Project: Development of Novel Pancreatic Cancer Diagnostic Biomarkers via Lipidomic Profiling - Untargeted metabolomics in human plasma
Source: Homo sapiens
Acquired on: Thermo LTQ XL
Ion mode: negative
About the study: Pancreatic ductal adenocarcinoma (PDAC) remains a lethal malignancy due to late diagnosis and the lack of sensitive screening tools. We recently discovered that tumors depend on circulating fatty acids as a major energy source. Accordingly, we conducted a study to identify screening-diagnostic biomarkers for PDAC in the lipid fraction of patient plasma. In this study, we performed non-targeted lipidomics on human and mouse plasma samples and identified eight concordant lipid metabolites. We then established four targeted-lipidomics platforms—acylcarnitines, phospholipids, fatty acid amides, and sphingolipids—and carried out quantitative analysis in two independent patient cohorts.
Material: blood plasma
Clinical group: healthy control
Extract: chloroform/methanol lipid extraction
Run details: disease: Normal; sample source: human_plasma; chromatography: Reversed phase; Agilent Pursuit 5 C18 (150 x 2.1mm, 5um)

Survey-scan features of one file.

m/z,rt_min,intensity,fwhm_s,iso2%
346.2,5.01,3.3e5,5,-
103.0,5.02,7.9e4,13,-
243.2,5.08,7.0e4,12,-
411.4,5.09,6.1e4,5,-
250.1,5.10,5.0e4,11,-
405.3,5.15,5.0e4,7,-
419.3,5.16,5.0e4,6,-
391.3,5.16,4.8e4,5,-
433.3,5.19,4.5e4,4,-
229.2,5.20,6.6e4,7,-
91.0,5.20,4.9e4,7,-
117.0,5.22,4.4e4,2,-
397.4,5.26,1.6e5,7,-
283.3,5.30,3.0e5,5,-
319.2,5.30,9.0e4,3,-
369.3,5.31,2.3e5,15,-
383.4,5.31,2.1e5,12,-
397.4,5.31,1.7e5,9,-
411.4,5.31,1.4e5,12,-
370.3,5.31,9.5e4,5,-
381.3,5.31,8.0e4,8,-
425.4,5.31,7.2e4,9,-
395.4,5.31,6.6e4,5,-
165.0,5.31,5.4e4,12,-
139.0,5.32,8.3e4,50,-
372.3,5.34,2.4e5,5,-
353.3,5.34,1.6e5,6,-
409.4,5.34,6.9e4,7,-
243.2,5.36,9.6e4,36,-
285.2,5.36,9.3e4,18,-
271.2,5.36,8.8e4,10,-
313.3,5.36,8.6e4,15,-
173.1,5.37,8.5e4,7,-
173.1,5.39,1.3e5,6,-
229.2,5.39,1.1e5,8,-
257.2,5.39,1.0e5,9,-
243.2,5.39,9.9e4,6,-
187.1,5.39,9.7e4,4,-
215.2,5.39,7.6e4,5,-
201.1,5.40,8.7e4,4,-
187.1,5.43,1.2e5,11,-
201.1,5.43,7.0e4,16,-
215.1,5.43,6.7e4,11,-
165.0,5.46,5.6e4,32,-
405.3,5.47,1.3e5,5,-
419.3,5.47,9.7e4,5,-
447.4,5.47,7.8e4,6,-
391.3,5.47,6.3e4,5,-
433.3,5.48,9.0e4,5,-
461.4,5.48,5.6e4,14,-
191.0,5.48,5.3e4,18,-
885.5,5.52,1.5e5,10,-
213.0,5.56,3.8e4,10,-
861.5,5.60,5.0e4,6,-
257.2,5.64,4.1e4,5,-
341.3,5.73,2.9e4,6,-
355.3,5.77,4.8e4,11,-
381.3,5.80,5.2e4,4,-
159.1,5.84,3.0e4,5,-
117.0,5.86,3.8e4,16,-
257.2,5.92,5.7e4,16,-
181.0,5.93,4.7e4,25,-
213.0,5.93,4.4e4,12,-
341.3,5.93,3.5e4,7,-
271.2,6.02,5.3e4,38,-
313.3,6.02,4.7e4,57,-
425.4,6.02,4.1e4,40,-
719.5,6.03,1.1e5,6,-
229.2,6.03,7.8e4,31,-
285.2,6.03,5.4e4,40,-
327.3,6.03,3.9e4,40,-
643.6,6.07,7.4e4,4,-
215.2,6.07,5.8e4,37,-
293.2,6.07,3.8e4,36,-
341.3,6.07,3.3e4,29,-
201.1,6.08,6.3e4,36,-
369.3,6.08,3.3e4,4,-
745.5,6.16,1.6e5,7,-
215.2,6.23,6.2e4,13,-
173.1,6.24,1.3e5,38,-
187.1,6.24,8.4e4,59,-
229.2,6.24,7.7e4,20,-
201.1,6.24,7.2e4,26,-
243.2,6.24,6.8e4,61,-
257.2,6.24,6.8e4,23,-
159.1,6.24,4.4e4,42,-
145.1,6.24,4.3e4,50,-
355.3,6.24,2.9e4,11,-
181.0,6.30,3.2e4,15,-
173.1,6.36,1.1e5,4,-
733.5,6.36,3.9e4,4,-
138.0,6.46,3.5e4,32,-
213.0,6.46,3.3e4,55,-
383.4,6.46,3.2e4,6,-
131.1,6.46,2.8e4,17,-
800.5,6.46,2.6e4,3,-
169.0,6.46,2.4e4,39,-
824.5,6.52,6.6e4,7,-
800.5,6.61,3.0e4,6,-
826.6,6.62,2.9e4,6,-
